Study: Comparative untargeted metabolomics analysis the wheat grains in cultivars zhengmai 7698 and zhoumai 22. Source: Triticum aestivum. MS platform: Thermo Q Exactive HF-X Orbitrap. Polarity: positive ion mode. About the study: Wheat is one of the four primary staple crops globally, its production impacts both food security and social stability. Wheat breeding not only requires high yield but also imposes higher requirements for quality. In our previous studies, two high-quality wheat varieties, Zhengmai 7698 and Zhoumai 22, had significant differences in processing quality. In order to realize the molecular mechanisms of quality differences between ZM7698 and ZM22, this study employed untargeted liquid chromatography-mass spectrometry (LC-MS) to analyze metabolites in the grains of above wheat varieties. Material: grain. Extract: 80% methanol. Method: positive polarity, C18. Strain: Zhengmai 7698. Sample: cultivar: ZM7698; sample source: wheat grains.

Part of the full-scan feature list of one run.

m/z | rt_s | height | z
273.167 | 348 | 6.6e6 | -
311.183 | 348 | 3.3e6 | -
330.131 | 348 | 8.8e6 | -
279.157 | 348 | 5.8e6 | -
283.092 | 349 | 8.2e6 | -
399.163 | 349 | 7.9e6 | 1
307.188 | 349 | 6.4e6 | -
137.096 | 349 | 4.6e6 | -
177.127 | 349 | 4.3e6 | -
533.256 | 349 | 4.2e6 | -
393.225 | 350 | 1.1e7 | -
195.138 | 350 | 6.7e6 | -
705.367 | 350 | 5.3e6 | 1
285.107 | 350 | 4.8e6 | -
437.215 | 350 | 4.3e6 | -
703.351 | 350 | 3.9e6 | -
223.130 | 350 | 2.4e7 | 1
367.209 | 350 | 1.9e7 | -
217.144 | 350 | 8.3e6 | -
885.242 | 350 | 6.4e6 | 1
414.336 | 350 | 5.5e6 | 1
265.070 | 350 | 5.2e6 | -
201.089 | 350 | 5.0e6 | -
161.096 | 350 | 4.6e6 | -
259.085 | 350 | 4.4e6 | -
558.297 | 350 | 4.1e6 | -
220.131 | 350 | 3.9e6 | -
342.116 | 351 | 2.2e7 | 1
222.147 | 351 | 2.1e7 | 1
267.120 | 351 | 1.5e7 | 1
233.076 | 351 | 9.1e6 | -
308.222 | 351 | 6.5e6 | -
320.134 | 351 | 5.6e6 | -
243.088 | 351 | 4.7e6 | -
253.141 | 351 | 3.4e6 | -
195.099 | 352 | 1.3e7 | -
235.130 | 352 | 1.2e7 | 1
193.120 | 352 | 7.2e6 | -
175.097 | 352 | 5.0e6 | -
109.101 | 352 | 1.5e7 | 1
291.157 | 352 | 5.8e6 | -
695.231 | 352 | 3.6e6 | 1
217.081 | 352 | 3.4e6 | -
365.193 | 353 | 1.1e7 | -
277.141 | 353 | 5.7e6 | -
391.209 | 353 | 5.2e6 | -
263.173 | 353 | 4.5e6 | -
303.157 | 353 | 4.1e6 | -
179.107 | 353 | 3.9e6 | -
267.157 | 354 | 6.9e6 | -
291.120 | 354 | 4.2e6 | -
287.125 | 354 | 4.1e6 | -
368.213 | 354 | 3.9e6 | -
197.115 | 354 | 1.1e7 | -
293.136 | 354 | 4.4e6 | -
251.162 | 354 | 4.0e6 | -
213.110 | 354 | 3.6e6 | -
471.163 | 355 | 1.0e7 | 1
417.154 | 355 | 8.9e6 | 1
215.125 | 355 | 8.8e6 | -
195.066 | 355 | 5.9e6 | -
345.131 | 355 | 4.5e6 | -
391.245 | 355 | 4.1e6 | -
549.194 | 355 | 4.1e6 | -
199.094 | 355 | 3.9e6 | -
181.071 | 355 | 6.4e6 | -
287.237 | 355 | 3.5e6 | -
301.105 | 356 | 2.2e7 | 1
305.247 | 356 | 1.6e7 | 1
254.173 | 356 | 1.0e7 | 1
417.269 | 356 | 3.9e6 | -
195.087 | 357 | 2.1e7 | -
323.258 | 357 | 1.4e7 | 1
189.037 | 357 | 1.4e7 | -
125.096 | 357 | 7.5e6 | -
223.094 | 357 | 7.4e6 | -
371.047 | 357 | 5.5e6 | -
443.262 | 357 | 1.6e7 | 1
629.314 | 357 | 1.5e7 | -
163.060 | 357 | 1.3e7 | -
775.372 | 358 | 1.7e7 | 1
441.246 | 358 | 1.0e7 | 1
185.057 | 358 | 1.0e7 | -
163.075 | 358 | 7.9e6 | -
325.274 | 358 | 7.0e6 | 1
145.065 | 358 | 4.2e6 | -
773.356 | 358 | 1.6e7 | 1
555.277 | 358 | 3.4e6 | -
237.110 | 359 | 8.7e6 | -
224.162 | 359 | 6.0e6 | -
467.300 | 359 | 5.0e6 | 1
295.188 | 359 | 3.8e6 | -
541.298 | 360 | 1.8e7 | 1
689.371 | 360 | 1.1e7 | 1
203.053 | 360 | 8.6e6 | -
331.209 | 360 | 5.8e6 | -
303.232 | 360 | 5.5e6 | 1
630.318 | 360 | 5.5e6 | -
456.347 | 360 | 4.7e6 | 1
687.356 | 361 | 1.0e7 | 1
305.172 | 361 | 9.3e6 | 1
136.021 | 361 | 6.5e6 | -
265.180 | 361 | 3.8e6 | -
265.035 | 361 | 3.4e6 | -
275.162 | 361 | 9.4e6 | 1
183.135 | 361 | 3.8e6 | -
347.230 | 361 | 3.6e6 | -
477.209 | 361 | 3.4e6 | -
191.104 | 362 | 1.0e7 | 1
369.225 | 362 | 1.0e7 | 1
225.110 | 362 | 7.3e6 | -
327.214 | 362 | 4.1e6 | -
273.146 | 362 | 3.8e6 | -
293.172 | 363 | 4.0e6 | -
557.329 | 363 | 3.4e6 | -
415.244 | 363 | 3.4e6 | -
331.115 | 363 | 2.3e7 | 1
613.319 | 363 | 1.6e7 | 1
331.081 | 363 | 4.0e6 | -
325.105 | 364 | 1.5e7 | 1
281.172 | 364 | 1.2e7 | 1
207.135 | 364 | 5.9e6 | -
337.237 | 364 | 5.2e6 | 1
365.230 | 364 | 3.9e6 | -
341.100 | 364 | 3.8e6 | -
177.055 | 364 | 2.1e7 | 1
393.188 | 364 | 4.8e6 | -
627.298 | 364 | 4.5e6 | 1
421.220 | 365 | 7.3e6 | 1
291.268 | 365 | 6.3e6 | 1
369.131 | 365 | 5.4e6 | -
389.157 | 365 | 3.8e6 | -
347.146 | 366 | 2.3e7 | 1
315.120 | 366 | 1.1e7 | 1
757.362 | 366 | 8.3e6 | 1
442.368 | 366 | 6.6e6 | 1
267.121 | 366 | 4.1e6 | -
352.246 | 366 | 8.9e6 | 1
139.112 | 366 | 7.5e6 | -
759.376 | 366 | 3.7e6 | -
252.157 | 366 | 3.3e6 | -
195.099 | 367 | 1.0e7 | -
231.063 | 367 | 4.8e6 | -
319.227 | 367 | 4.5e6 | 1
349.198 | 367 | 2.4e7 | 1
358.228 | 367 | 9.9e6 | 1
381.311 | 367 | 8.8e6 | 1
403.293 | 367 | 6.0e6 | 1
351.178 | 367 | 3.7e6 | -
523.288 | 367 | 3.6e6 | 1
217.081 | 367 | 3.5e6 | -
377.230 | 368 | 2.1e7 | 1
236.072 | 368 | 1.9e7 | 1
347.183 | 368 | 1.7e7 | 1
396.244 | 368 | 1.4e7 | -
237.110 | 368 | 7.8e6 | -
214.090 | 368 | 5.5e6 | -
429.283 | 368 | 4.8e6 | -
214.180 | 368 | 4.1e6 | -
339.120 | 368 | 1.6e7 | 1
419.204 | 368 | 3.5e6 | -
247.094 | 369 | 3.6e6 | -
399.107 | 369 | 3.4e6 | -
181.122 | 370 | 2.2e7 | 1
423.235 | 370 | 9.5e6 | 1
201.089 | 370 | 4.1e6 | -
280.058 | 370 | 4.0e6 | -
279.204 | 370 | 3.4e6 | -
246.243 | 370 | 1.2e7 | 1
238.178 | 370 | 5.9e6 | -
151.075 | 370 | 5.5e6 | -
389.251 | 370 | 4.9e6 | -
329.136 | 370 | 4.5e6 | -
290.269 | 370 | 3.7e6 | -
671.361 | 371 | 5.5e6 | 1
391.173 | 371 | 3.7e6 | -
235.131 | 371 | 1.3e7 | 1
257.112 | 371 | 3.9e6 | -
427.267 | 372 | 2.5e7 | 1
405.225 | 372 | 1.4e7 | 1
372.243 | 372 | 1.1e7 | 1
341.033 | 372 | 8.4e6 | 1
403.209 | 372 | 8.2e6 | 1
195.138 | 372 | 3.9e6 | -
361.162 | 372 | 3.4e6 | -
209.115 | 373 | 1.5e7 | 1
193.120 | 373 | 5.7e6 | -
277.177 | 373 | 5.1e6 | -
155.107 | 373 | 5.0e6 | -
847.393 | 373 | 4.4e6 | 1
177.088 | 373 | 1.2e7 | -
373.197 | 373 | 5.3e6 | 1
339.253 | 373 | 5.3e6 | -
455.225 | 373 | 3.7e6 | -
369.225 | 374 | 6.8e6 | 1
558.248 | 374 | 6.3e6 | 1
341.102 | 374 | 5.9e6 | -
366.224 | 374 | 3.8e6 | -
248.162 | 374 | 3.6e6 | -
254.173 | 374 | 3.4e6 | -
140.068 | 374 | 1.3e7 | -
270.146 | 374 | 1.1e7 | 1
239.125 | 374 | 1.0e7 | -
118.086 | 374 | 9.5e6 | -
526.222 | 374 | 5.5e6 | -
183.136 | 375 | 1.9e7 | 1
437.215 | 375 | 5.3e6 | 1
419.239 | 375 | 3.7e6 | -
325.274 | 376 | 2.2e7 | 1
301.141 | 376 | 9.1e6 | 1
263.162 | 376 | 3.6e6 | -
425.251 | 376 | 2.3e7 | 1
133.035 | 376 | 1.3e7 | -
307.263 | 376 | 1.2e7 | 1
289.252 | 376 | 1.1e7 | 1
445.246 | 376 | 6.6e6 | 1
439.231 | 376 | 5.5e6 | -
117.091 | 376 | 4.1e6 | -
539.282 | 376 | 3.8e6 | 1
385.259 | 376 | 3.8e6 | -
323.258 | 377 | 1.8e7 | 1
255.157 | 377 | 4.9e6 | -
761.393 | 377 | 3.6e6 | 1
279.232 | 377 | 5.9e6 | -
401.193 | 377 | 5.6e6 | 1
397.235 | 377 | 5.1e6 | -
549.302 | 377 | 4.9e6 | 1
469.316 | 377 | 4.1e6 | -
297.242 | 377 | 3.5e6 | -
309.131 | 378 | 5.2e6 | -
341.268 | 378 | 5.1e6 | 1
306.251 | 378 | 3.9e6 | -
371.210 | 378 | 3.5e6 | -
144.138 | 379 | 2.1e7 | 1
305.172 | 379 | 8.9e6 | 1
547.285 | 379 | 7.4e6 | 1
411.271 | 379 | 6.3e6 | 1
467.300 | 379 | 5.7e6 | 1
226.180 | 379 | 4.6e6 | -
266.173 | 379 | 2.2e7 | 1
149.023 | 379 | 1.0e7 | -
163.039 | 379 | 9.8e6 | -
181.050 | 379 | 6.5e6 | -
485.310 | 379 | 4.8e6 | 1
166.120 | 379 | 4.3e6 | -
251.125 | 380 | 1.8e7 | 1
409.220 | 380 | 8.7e6 | 1
385.293 | 380 | 7.2e6 | 1
377.279 | 380 | 5.9e6 | 1
233.151 | 380 | 5.4e6 | -
439.314 | 380 | 3.9e6 | -
387.212 | 380 | 3.8e6 | -
413.287 | 380 | 3.8e6 | -
250.178 | 380 | 2.6e7 | 1
221.115 | 380 | 2.3e7 | 1
293.106 | 380 | 1.0e7 | 1
345.167 | 380 | 8.8e6 | 1
181.122 | 380 | 8.6e6 | -
307.085 | 380 | 6.9e6 | -
211.130 | 380 | 6.8e6 | -
423.319 | 380 | 6.0e6 | -
325.132 | 380 | 5.3e6 | -
341.136 | 380 | 4.4e6 | -
355.049 | 380 | 3.8e6 | -
417.273 | 381 | 1.0e7 | -
228.196 | 381 | 7.8e6 | -
375.212 | 381 | 7.6e6 | 1
401.337 | 381 | 5.8e6 | -
401.277 | 381 | 1.7e7 | 1
395.290 | 381 | 8.0e6 | 1
447.292 | 381 | 5.5e6 | 1
179.104 | 381 | 4.9e6 | -
403.243 | 382 | 4.7e6 | -
329.172 | 383 | 2.3e7 | 1
408.285 | 383 | 1.7e7 | 1
361.284 | 383 | 1.5e7 | 1
301.075 | 383 | 1.4e7 | 1
279.093 | 383 | 1.4e7 | 1
273.185 | 383 | 4.3e6 | -
353.170 | 383 | 3.9e6 | -
313.177 | 383 | 3.8e6 | -
765.467 | 383 | 3.3e6 | -
291.195 | 383 | 2.0e7 | 1
414.215 | 383 | 1.4e7 | 1
238.085 | 383 | 1.0e7 | -
466.229 | 383 | 6.7e6 | -
289.179 | 383 | 6.3e6 | -
223.620 | 383 | 5.7e6 | -
221.547 | 383 | 5.2e6 | -
460.212 | 383 | 4.7e6 | -
421.317 | 383 | 3.8e6 | -
406.154 | 384 | 2.1e7 | 2
790.379 | 384 | 1.6e7 | 1
477.149 | 384 | 1.4e7 | 1
229.080 | 384 | 1.2e7 | 2
213.146 | 384 | 1.2e7 | -
213.067 | 384 | 8.9e6 | -
489.226 | 384 | 6.5e6 | -
102.288 | 384 | 3.5e6 | -
267.122 | 384 | 2.3e7 | 1
811.308 | 384 | 1.1e7 | 1
455.155 | 384 | 9.5e6 | 1
493.114 | 384 | 7.9e6 | 1
369.169 | 384 | 6.8e6 | 1
410.139 | 384 | 6.0e6 | -
611.303 | 384 | 5.7e6 | -
281.102 | 384 | 5.1e6 | -
487.104 | 384 | 5.0e6 | -
103.054 | 384 | 4.1e6 | -
109.065 | 384 | 4.1e6 | -
222.072 | 384 | 4.0e6 | -
245.093 | 384 | 3.7e6 | -
363.250 | 385 | 2.1e7 | 1
451.229 | 385 | 9.5e6 | 1
432.238 | 385 | 9.3e6 | 1
195.102 | 385 | 6.5e6 | -
119.049 | 385 | 5.1e6 | -
221.542 | 385 | 3.5e6 | -
367.282 | 385 | 2.1e7 | 1
275.089 | 385 | 1.0e7 | 1
291.268 | 385 | 4.9e6 | 1
311.219 | 386 | 1.6e7 | 1
409.121 | 386 | 7.2e6 | -
365.266 | 387 | 1.9e7 | 1
613.319 | 387 | 1.7e7 | 1
321.242 | 387 | 1.2e7 | 1
511.323 | 387 | 5.5e6 | 1
361.235 | 388 | 2.5e7 | 1
263.125 | 388 | 1.9e7 | 1
509.308 | 388 | 1.3e7 | 1
398.258 | 388 | 7.8e6 | -
253.141 | 388 | 4.5e6 | -
180.136 | 388 | 1.9e7 | 1
232.131 | 388 | 1.1e7 | 1
210.149 | 388 | 4.7e6 | -
262.178 | 388 | 3.7e6 | -
458.363 | 389 | 1.1e7 | 1
242.211 | 389 | 1.1e7 | 1
615.334 | 389 | 5.6e6 | 1
339.054 | 389 | 4.6e6 | -
401.228 | 389 | 3.5e6 | -
531.257 | 390 | 9.3e6 | 1
650.366 | 390 | 3.4e6 | 1
223.064 | 390 | 1.9e7 | -
264.055 | 390 | 1.2e7 | 1
265.053 | 390 | 9.7e6 | -
446.363 | 390 | 3.4e6 | -
395.290 | 391 | 9.2e6 | 1
213.146 | 391 | 8.8e6 | -
237.079 | 391 | 8.0e6 | -
348.990 | 391 | 7.9e6 | -
350.987 | 391 | 7.9e6 | -
417.273 | 391 | 5.0e6 | -
241.141 | 391 | 4.9e6 | -
325.026 | 391 | 3.7e6 | -
221.151 | 391 | 1.9e7 | 1
179.107 | 391 | 1.9e7 | 1
269.078 | 391 | 1.6e7 | 1
407.240 | 391 | 1.1e7 | 1
337.209 | 391 | 6.0e6 | 1
239.162 | 392 | 1.1e7 | 1
247.130 | 392 | 9.9e6 | 1
361.285 | 393 | 1.5e7 | 1
335.183 | 393 | 1.4e7 | 1
225.148 | 393 | 4.5e6 | -
412.357 | 393 | 4.0e6 | 1
424.357 | 393 | 4.1e6 | 1
205.120 | 394 | 9.8e6 | -
261.146 | 394 | 9.1e6 | 1
183.138 | 394 | 6.6e6 | -
239.125 | 394 | 4.0e6 | -
437.193 | 394 | 2.1e7 | 1
440.352 | 394 | 9.1e6 | 1
223.167 | 394 | 5.7e6 | -
278.071 | 394 | 5.0e6 | -
227.115 | 394 | 3.4e6 | -
529.334 | 395 | 5.1e6 | -
403.293 | 395 | 1.4e7 | 1
381.311 | 395 | 1.1e7 | 1
415.052 | 395 | 8.4e6 | 1
363.301 | 395 | 4.3e6 | -
334.235 | 396 | 2.1e7 | 1
257.115 | 396 | 1.6e7 | 1
309.204 | 396 | 1.1e7 | 1
311.185 | 396 | 1.1e7 | 1
253.177 | 396 | 7.9e6 | -
355.149 | 396 | 7.4e6 | 1
209.117 | 396 | 3.9e6 | -
337.235 | 397 | 2.3e7 | 1
279.232 | 397 | 3.9e6 | -
359.218 | 397 | 3.9e6 | -
158.154 | 397 | 2.0e7 | 1
406.352 | 397 | 1.3e7 | 1
249.110 | 398 | 1.6e7 | 1
293.211 | 398 | 1.5e7 | 1
384.308 | 398 | 1.4e7 | 1
355.185 | 398 | 1.1e7 | 1
237.112 | 398 | 8.9e6 | 1
275.200 | 398 | 7.7e6 | 1
149.023 | 398 | 6.7e6 | -
